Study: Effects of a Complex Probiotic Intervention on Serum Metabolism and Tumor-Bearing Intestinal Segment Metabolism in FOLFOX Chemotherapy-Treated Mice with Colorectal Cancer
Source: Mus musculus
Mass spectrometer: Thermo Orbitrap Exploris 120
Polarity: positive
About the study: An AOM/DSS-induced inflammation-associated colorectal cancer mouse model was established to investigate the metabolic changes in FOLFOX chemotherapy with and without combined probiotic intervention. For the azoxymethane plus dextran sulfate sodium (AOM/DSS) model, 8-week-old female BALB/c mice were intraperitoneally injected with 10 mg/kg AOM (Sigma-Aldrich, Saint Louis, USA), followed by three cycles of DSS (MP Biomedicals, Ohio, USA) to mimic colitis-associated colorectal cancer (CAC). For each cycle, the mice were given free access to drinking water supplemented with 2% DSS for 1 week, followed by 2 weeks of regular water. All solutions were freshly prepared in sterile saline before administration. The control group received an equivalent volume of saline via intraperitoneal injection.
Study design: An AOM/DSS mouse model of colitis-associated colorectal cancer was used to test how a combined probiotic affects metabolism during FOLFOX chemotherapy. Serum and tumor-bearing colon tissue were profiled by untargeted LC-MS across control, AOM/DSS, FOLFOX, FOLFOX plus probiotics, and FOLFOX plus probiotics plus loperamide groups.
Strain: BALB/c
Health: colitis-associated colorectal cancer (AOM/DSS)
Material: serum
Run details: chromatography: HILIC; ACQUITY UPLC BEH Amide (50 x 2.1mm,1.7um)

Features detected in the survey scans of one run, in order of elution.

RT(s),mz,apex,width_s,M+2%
163,221.018,9.2e4,4,-
163,159.113,9.1e4,7,-
163,182.075,7.4e4,6,-
163,119.044,6.5e4,4,-
164,133.105,3.1e6,5,-
164,117.048,1.1e6,9,-
164,72.081,1.1e6,6,-
164,87.100,1.0e6,5,-
164,223.108,3.5e5,4,-
164,230.070,3.5e5,4,-
164,199.001,3.4e5,23,-
164,223.084,3.2e5,6,-
164,132.097,2.5e5,5,-
164,132.109,2.5e5,2,-
164,152.079,1.9e5,4,-
164,134.106,1.7e5,5,-
164,342.170,1.7e5,4,-
164,214.092,1.7e5,4,-
164,86.099,1.2e5,4,-
164,248.043,1.2e5,4,-
164,86.100,1.2e5,4,-
164,170.129,1.1e5,10,-
164,271.097,1.1e5,9,-
164,276.048,1.1e5,4,-
164,176.066,9.6e4,9,-
164,228.196,9.1e4,7,-
164,566.345,9.0e4,8,-
164,337.142,8.8e4,4,-
164,80.049,7.7e4,6,-
164,155.118,6.4e4,7,-
164,236.074,6.3e4,6,-
164,288.253,6.1e4,4,-
164,130.086,2.3e6,8,14
164,165.051,8.4e5,16,-
164,152.071,8.2e5,4,-
164,394.115,4.3e5,3,-
164,176.071,3.6e5,9,-
164,142.035,3.0e5,16,-
164,268.129,2.8e5,3,-
164,97.040,1.3e5,16,-
164,449.006,1.3e5,3,-
164,128.082,1.2e5,19,-
164,107.049,1.2e5,10,-
164,228.010,1.1e5,4,-
164,86.093,1.1e5,4,-
164,260.053,9.4e4,3,-
164,192.089,7.9e4,7,-
164,166.097,7.7e4,9,-
164,175.985,7.1e4,7,-
165,140.002,2.4e6,18,-
165,158.012,7.4e5,14,-
165,108.056,6.2e5,13,-
165,83.060,5.9e5,20,-
165,411.050,5.8e5,4,-
165,114.066,5.6e5,19,-
165,427.024,5.0e5,4,-
165,533.152,3.1e5,4,-
165,97.076,2.5e5,20,-
165,98.071,2.5e5,14,-
165,323.000,2.3e5,5,-
165,169.076,2.2e5,13,-
165,150.112,2.2e5,3,-
165,243.984,1.9e5,4,-
165,610.054,1.6e5,3,-
165,125.071,1.4e5,19,-
165,81.045,1.3e5,19,-
165,195.113,1.1e5,3,-
165,99.055,9.9e4,19,-
165,187.048,8.6e4,6,-
165,433.032,7.9e4,3,-
165,139.123,6.2e4,12,-
165,169.170,6.1e4,40,-
166,111.055,2.9e6,17,-
166,276.181,1.2e6,3,-
166,161.071,1.0e6,4,-
166,191.105,1.0e6,5,-
166,70.065,9.6e5,12,-
166,74.096,9.2e5,22,-
166,89.071,8.0e5,11,-
166,231.134,5.7e5,3,-
166,113.071,5.0e5,9,-
166,174.079,4.2e5,5,-
166,365.047,3.7e5,3,-
166,349.073,3.7e5,4,-
166,165.066,3.0e5,17,-
166,175.086,2.7e5,12,-
166,110.071,2.3e5,16,-
166,517.174,2.1e5,4,-
166,261.144,2.1e5,3,-
166,124.024,2.0e5,23,-
166,192.113,1.9e5,6,-
166,188.082,1.9e5,18,-
166,114.091,1.9e5,38,-
166,162.055,1.7e5,7,-
166,116.082,1.5e5,9,-
166,126.990,1.4e5,10,-
166,144.113,1.3e5,19,-
166,87.055,1.1e5,19,-
166,607.079,1.0e5,3,-
166,189.135,9.4e4,6,-
